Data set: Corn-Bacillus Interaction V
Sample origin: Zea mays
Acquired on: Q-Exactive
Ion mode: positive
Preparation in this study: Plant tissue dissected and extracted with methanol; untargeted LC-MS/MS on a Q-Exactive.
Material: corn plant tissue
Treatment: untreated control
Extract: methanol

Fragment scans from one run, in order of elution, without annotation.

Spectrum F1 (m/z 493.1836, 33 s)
mz:84.081 ab:19,
mz:109.883 ab:18,
mz:120.081 ab:1000,
mz:121.086 ab:92,
mz:124.087 ab:150,
mz:148.040 ab:31,
mz:166.051 ab:33,
mz:166.086 ab:735,
mz:167.091 ab:41,
mz:174.937 ab:20,
mz:247.171 ab:21,
mz:286.924 ab:21

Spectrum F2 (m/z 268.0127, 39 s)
mz:84.961 ab:94,
mz:88.992 ab:70,
mz:116.966 ab:168,
mz:121.066 ab:115,
mz:123.045 ab:57,
mz:130.982 ab:476,
mz:136.064 ab:150,
mz:140.988 ab:65,
mz:155.002 ab:345,
mz:157.019 ab:58,
mz:158.999 ab:121,
mz:164.019 ab:67,
mz:168.983 ab:77,
mz:173.012 ab:668,
mz:175.028 ab:120,
mz:180.012 ab:213,
mz:182.997 ab:143,
mz:186.991 ab:489,
mz:191.023 ab:121,
mz:196.995 ab:130,
mz:201.007 ab:410,
mz:205.002 ab:229,
mz:219.018 ab:586,
mz:220.024 ab:33,
mz:226.060 ab:80,
mz:226.990 ab:98,
mz:228.916 ab:38,
mz:237.032 ab:134,
mz:244.974 ab:38,
mz:244.997 ab:702,
mz:246.003 ab:66,
mz:248.996 ab:64,
mz:250.970 ab:81,
mz:262.982 ab:56,
mz:263.007 ab:1000,
mz:264.016 ab:75

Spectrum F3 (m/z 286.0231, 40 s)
mz:88.992 ab:33,
mz:130.982 ab:81,
mz:140.987 ab:17,
mz:155.002 ab:192,
mz:157.019 ab:48,
mz:158.999 ab:52,
mz:161.014 ab:19,
mz:164.036 ab:15,
mz:168.981 ab:59,
mz:173.012 ab:268,
mz:175.028 ab:94,
mz:182.999 ab:77,
mz:186.991 ab:232,
mz:191.025 ab:45,
mz:196.995 ab:31,
mz:201.007 ab:253,
mz:205.002 ab:107,
mz:211.111 ab:20,
mz:219.018 ab:430,
mz:220.024 ab:19,
mz:224.990 ab:19,
mz:226.990 ab:66,
mz:230.984 ab:17,
mz:237.029 ab:132,
mz:244.119 ab:23,
mz:244.974 ab:28,
mz:244.997 ab:709,
mz:246.000 ab:71,
mz:248.994 ab:30,
mz:250.970 ab:53,
mz:262.982 ab:50,
mz:263.007 ab:1000,
mz:264.011 ab:106,
mz:267.144 ab:25,
mz:268.016 ab:31,
mz:281.021 ab:42

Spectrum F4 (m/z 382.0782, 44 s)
mz:95.011 ab:31,
mz:96.019 ab:17,
mz:97.027 ab:17,
mz:125.022 ab:20,
mz:127.037 ab:29,
mz:136.063 ab:49,
mz:147.030 ab:66,
mz:169.048 ab:60,
mz:185.042 ab:1000,
mz:186.049 ab:89,
mz:203.053 ab:252,
mz:217.034 ab:19,
mz:220.122 ab:89,
mz:231.048 ab:459,
mz:232.053 ab:25,
mz:240.009 ab:25,
mz:252.077 ab:150,
mz:257.102 ab:23,
mz:300.032 ab:73,
mz:308.039 ab:39,
mz:336.033 ab:68,
mz:365.074 ab:46,
mz:382.076 ab:351

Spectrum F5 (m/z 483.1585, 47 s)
mz:84.081 ab:11,
mz:102.092 ab:37,
mz:140.068 ab:1000,
mz:141.072 ab:46,
mz:184.170 ab:289,
mz:385.273 ab:13

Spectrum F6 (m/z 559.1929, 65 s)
mz:118.066 ab:25,
mz:144.083 ab:21,
mz:146.060 ab:208,
mz:147.064 ab:12,
mz:159.094 ab:43,
mz:163.040 ab:14,
mz:166.052 ab:21,
mz:188.071 ab:1000,
mz:189.074 ab:135,
mz:194.047 ab:17,
mz:205.097 ab:275,
mz:206.102 ab:23,
mz:248.881 ab:11,
mz:261.059 ab:12,
mz:407.008 ab:11,
mz:410.312 ab:13

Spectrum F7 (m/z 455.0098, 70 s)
mz:148.953 ab:41,
mz:163.041 ab:166,
mz:177.009 ab:49,
mz:209.005 ab:37,
mz:218.999 ab:229,
mz:237.007 ab:1000,
mz:238.013 ab:65,
mz:239.876 ab:39,
mz:255.021 ab:212,
mz:294.094 ab:335,
mz:295.016 ab:55,
mz:383.189 ab:42,
mz:430.671 ab:44

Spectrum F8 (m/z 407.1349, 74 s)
mz:85.029 ab:56,
mz:106.030 ab:17,
mz:127.040 ab:13,
mz:136.041 ab:27,
mz:150.019 ab:285,
mz:151.024 ab:10,
mz:154.050 ab:78,
mz:167.021 ab:141,
mz:170.046 ab:13,
mz:182.045 ab:1000,
mz:183.048 ab:84,
mz:210.040 ab:816,
mz:211.044 ab:95,
mz:218.999 ab:27,
mz:228.050 ab:253,
mz:229.057 ab:41,
mz:237.007 ab:162,
mz:255.021 ab:34

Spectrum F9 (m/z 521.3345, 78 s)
mz:84.081 ab:24,
mz:102.091 ab:394,
mz:164.036 ab:25,
mz:184.170 ab:293,
mz:185.175 ab:33,
mz:268.154 ab:30,
mz:302.200 ab:45,
mz:323.986 ab:29,
mz:376.984 ab:28,
mz:385.271 ab:80,
mz:405.741 ab:26,
mz:485.357 ab:1000,
mz:486.362 ab:277

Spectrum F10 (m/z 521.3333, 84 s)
mz:102.091 ab:677,
mz:141.993 ab:44,
mz:163.040 ab:54,
mz:164.036 ab:271,
mz:184.171 ab:149,
mz:206.773 ab:41,
mz:206.795 ab:45,
mz:302.198 ab:78,
mz:398.950 ab:46,
mz:485.359 ab:1000,
mz:486.370 ab:229

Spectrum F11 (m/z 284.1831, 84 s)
mz:84.081 ab:26,
mz:84.960 ab:29,
mz:102.092 ab:23,
mz:145.050 ab:178,
mz:152.059 ab:25,
mz:202.107 ab:1000,
mz:203.114 ab:117,
mz:250.194 ab:15,
mz:260.937 ab:19,
mz:262.932 ab:19,
mz:284.186 ab:127

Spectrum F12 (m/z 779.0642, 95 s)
mz:112.992 ab:51,
mz:131.002 ab:68,
mz:132.981 ab:50,
mz:135.044 ab:56,
mz:145.029 ab:76,
mz:149.014 ab:43,
mz:150.991 ab:115,
mz:158.999 ab:111,
mz:163.039 ab:1000,
mz:164.042 ab:111,
mz:177.007 ab:118,
mz:202.986 ab:60,
mz:209.000 ab:48,
mz:218.997 ab:161,
mz:219.020 ab:35,
mz:220.998 ab:78,
mz:236.985 ab:44,
mz:237.007 ab:825,
mz:238.010 ab:97,
mz:255.017 ab:342,
mz:256.025 ab:39,
mz:264.986 ab:143,
mz:273.028 ab:149,
mz:275.024 ab:66,
mz:282.997 ab:59,
mz:293.033 ab:68,
mz:295.013 ab:51,
mz:303.021 ab:35,
mz:307.017 ab:39,
mz:335.010 ab:39,
mz:391.004 ab:44,
mz:409.009 ab:123,
mz:427.026 ab:49,
mz:436.987 ab:116,
mz:454.998 ab:417,
mz:455.999 ab:54
